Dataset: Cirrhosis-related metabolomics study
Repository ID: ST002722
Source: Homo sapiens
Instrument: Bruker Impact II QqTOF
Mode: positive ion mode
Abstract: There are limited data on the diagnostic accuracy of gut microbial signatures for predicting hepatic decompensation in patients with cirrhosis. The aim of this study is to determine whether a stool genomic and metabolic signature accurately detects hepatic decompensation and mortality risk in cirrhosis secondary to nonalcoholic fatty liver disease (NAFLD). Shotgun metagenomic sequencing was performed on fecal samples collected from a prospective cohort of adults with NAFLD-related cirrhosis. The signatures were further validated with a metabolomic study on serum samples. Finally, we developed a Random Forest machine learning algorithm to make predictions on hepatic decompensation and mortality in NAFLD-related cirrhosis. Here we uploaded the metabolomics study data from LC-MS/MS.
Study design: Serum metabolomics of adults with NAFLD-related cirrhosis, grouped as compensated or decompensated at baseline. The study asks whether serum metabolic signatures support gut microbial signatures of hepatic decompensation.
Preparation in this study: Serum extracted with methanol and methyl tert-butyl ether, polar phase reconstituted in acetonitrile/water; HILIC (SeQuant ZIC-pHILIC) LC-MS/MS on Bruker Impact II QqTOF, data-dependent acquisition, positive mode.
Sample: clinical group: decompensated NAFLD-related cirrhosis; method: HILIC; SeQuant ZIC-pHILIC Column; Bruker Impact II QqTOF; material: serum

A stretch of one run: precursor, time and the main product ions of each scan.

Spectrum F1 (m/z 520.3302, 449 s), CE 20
86.0958=5
104.1070=97
105.1103=3
184.0720=100
185.0747=3
258.1100=2
504.3438=4
506.3607=6
518.3214=2

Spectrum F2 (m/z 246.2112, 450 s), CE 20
70.0655=15
76.0392=17
118.0651=25
118.0862=18
144.0801=22
146.0587=54
188.0691=100

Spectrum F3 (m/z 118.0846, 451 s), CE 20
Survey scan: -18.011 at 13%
72.0807=97
118.0861=100

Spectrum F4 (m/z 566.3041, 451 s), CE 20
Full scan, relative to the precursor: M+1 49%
104.1069=52
155.0106=96
263.2369=39
337.2707=69
339.2880=77
417.2436=67
419.2534=100
421.2698=45

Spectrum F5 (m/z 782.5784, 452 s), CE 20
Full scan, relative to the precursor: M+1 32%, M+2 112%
184.0720=100

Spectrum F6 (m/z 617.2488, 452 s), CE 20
177.0533=100

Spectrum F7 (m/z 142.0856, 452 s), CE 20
96.0809=100

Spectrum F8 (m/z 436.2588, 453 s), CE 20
155.0105=100
263.2348=42
337.2740=88
339.2894=66
417.2371=47

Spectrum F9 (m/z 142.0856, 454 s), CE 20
96.0801=100
142.0856=79

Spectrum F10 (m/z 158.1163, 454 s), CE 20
158.1169=100

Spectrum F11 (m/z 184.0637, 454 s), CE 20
104.1074=100

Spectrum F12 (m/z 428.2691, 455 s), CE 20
71.0851=10
81.0695=7
85.1009=6
95.0848=8
98.9840=9
155.0094=47
173.0204=10
239.2363=7
311.2595=9
313.2728=100
314.2754=20
393.2388=96
394.2433=18

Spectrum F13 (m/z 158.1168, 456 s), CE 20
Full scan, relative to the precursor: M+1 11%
98.0970=9
158.1164=100

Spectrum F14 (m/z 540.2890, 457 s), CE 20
104.1073=16
155.0095=36
239.2355=13
313.2738=97
314.2740=19
393.2393=100
394.2452=24
538.3931=16
538.4224=11

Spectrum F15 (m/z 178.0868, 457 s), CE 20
178.0856=100

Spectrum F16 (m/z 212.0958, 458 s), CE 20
212.0948=100

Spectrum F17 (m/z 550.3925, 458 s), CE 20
104.1066=68
184.0721=66
548.3697=41
550.3858=100

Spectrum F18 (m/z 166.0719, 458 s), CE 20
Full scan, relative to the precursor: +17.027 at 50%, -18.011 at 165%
120.0810=100

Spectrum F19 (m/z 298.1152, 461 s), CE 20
130.0498=26
166.0718=100

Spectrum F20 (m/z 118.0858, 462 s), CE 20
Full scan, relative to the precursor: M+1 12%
72.0809=22
118.0862=100

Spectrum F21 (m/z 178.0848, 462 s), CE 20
178.0848=100

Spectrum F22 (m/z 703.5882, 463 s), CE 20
184.0723=100
185.0754=6
701.5585=8

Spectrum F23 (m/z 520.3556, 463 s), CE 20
86.0965=5
104.1071=98
105.1095=3
184.0724=100
185.0762=2
258.1101=2
504.3461=3
506.3615=7
518.3229=2

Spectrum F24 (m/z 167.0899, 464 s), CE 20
120.0800=100

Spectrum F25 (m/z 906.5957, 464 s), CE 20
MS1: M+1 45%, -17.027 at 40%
496.3414=100
497.3424=26

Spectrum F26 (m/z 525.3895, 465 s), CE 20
86.0961=4
104.1070=91
105.1099=6
184.0723=100
185.0755=7
258.1079=2
341.3050=2
506.3603=8
507.3636=3
522.3568=6
523.3582=16

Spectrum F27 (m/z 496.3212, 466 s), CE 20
86.0961=4
104.1069=75
105.1102=4
184.0722=100
185.0754=5
258.1084=2
478.3286=7

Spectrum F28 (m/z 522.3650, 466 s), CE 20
86.0964=3
104.1071=85
105.1102=4
184.0725=100
185.0753=5
258.1089=2
506.3610=6
520.3395=8

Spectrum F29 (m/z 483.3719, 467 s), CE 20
86.0965=4
104.1071=100
105.1108=6
124.9995=4
184.0725=14
481.3490=5

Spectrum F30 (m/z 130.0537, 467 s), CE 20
84.0443=100
85.0479=5

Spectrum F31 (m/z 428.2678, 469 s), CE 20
71.0860=11
83.0863=8
85.1007=7
95.0856=7
98.9844=11
155.0096=48
173.0209=8
239.2362=8
311.2587=9
313.2728=100
314.2757=22
393.2399=100
394.2412=21
426.3577=8

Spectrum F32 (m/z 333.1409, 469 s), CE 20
333.1430=100

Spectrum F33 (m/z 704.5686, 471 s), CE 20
184.0723=100
185.0758=5
702.5656=4
704.5759=23

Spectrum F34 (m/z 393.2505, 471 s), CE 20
155.0101=100

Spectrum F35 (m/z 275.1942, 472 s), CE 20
129.0663=22
132.1014=36
144.1013=100
147.0760=18

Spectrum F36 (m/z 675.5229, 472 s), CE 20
184.0724=100

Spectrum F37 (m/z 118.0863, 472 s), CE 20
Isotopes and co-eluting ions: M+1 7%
118.0863=100

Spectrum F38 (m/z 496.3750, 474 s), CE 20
86.0959=5
104.1072=92
105.1106=4
184.0725=100
185.0761=4
258.1098=2
313.2733=2
478.3291=9
479.3309=2

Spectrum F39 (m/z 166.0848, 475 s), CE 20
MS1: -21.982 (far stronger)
120.0809=100

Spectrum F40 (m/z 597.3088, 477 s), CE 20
155.0090=50
187.0710=63
313.2719=57
393.2390=100

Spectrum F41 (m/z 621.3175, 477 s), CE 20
155.0092=100
187.0698=74
337.2766=84
417.2371=62
419.2572=64

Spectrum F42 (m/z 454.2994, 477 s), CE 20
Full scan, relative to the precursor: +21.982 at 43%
81.0699=9
95.0849=22
98.9841=41
104.1068=11
109.1006=13
135.1155=9
155.0095=100
173.0197=26
263.2366=40
264.2378=10
265.2508=17
337.2731=90
338.2764=25
339.2887=98
340.2913=16
341.3041=25
417.2388=47
418.2432=12
419.2553=62
420.2580=19
421.2730=22

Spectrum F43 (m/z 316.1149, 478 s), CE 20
76.0389=33
84.0446=52
187.0705=100

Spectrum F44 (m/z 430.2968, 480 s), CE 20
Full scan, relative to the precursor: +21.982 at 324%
71.0854=13
95.0848=13
98.9843=16
144.1011=87
155.0100=51
173.0198=14
239.2357=12
287.1967=53
288.2012=11
313.2729=100
314.2774=32
393.2391=96
394.2446=31

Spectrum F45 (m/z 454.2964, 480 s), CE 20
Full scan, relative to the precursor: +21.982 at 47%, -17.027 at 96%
69.0694=10
95.0856=26
98.9837=50
109.1017=11
121.1002=11
155.0092=91
173.0201=22
245.2261=11
263.2371=37
265.2525=25
337.2733=96
338.2770=32
339.2890=100
340.2917=21
341.3058=19
417.2388=51
418.2442=13
419.2552=75
420.2582=19
421.2696=26

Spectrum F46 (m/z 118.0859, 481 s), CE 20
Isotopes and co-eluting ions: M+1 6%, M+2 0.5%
118.0860=100

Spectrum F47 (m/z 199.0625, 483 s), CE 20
144.1014=100

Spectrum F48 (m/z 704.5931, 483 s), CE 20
184.0723=100
185.0756=9

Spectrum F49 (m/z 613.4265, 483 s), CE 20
496.3405=100
497.3441=21
613.4186=44

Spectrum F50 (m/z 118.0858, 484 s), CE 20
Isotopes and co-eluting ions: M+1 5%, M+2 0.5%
118.0861=100

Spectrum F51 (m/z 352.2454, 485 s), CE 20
84.0445=5
118.0861=100
119.0894=7
187.0708=13
235.1645=39
236.1674=5
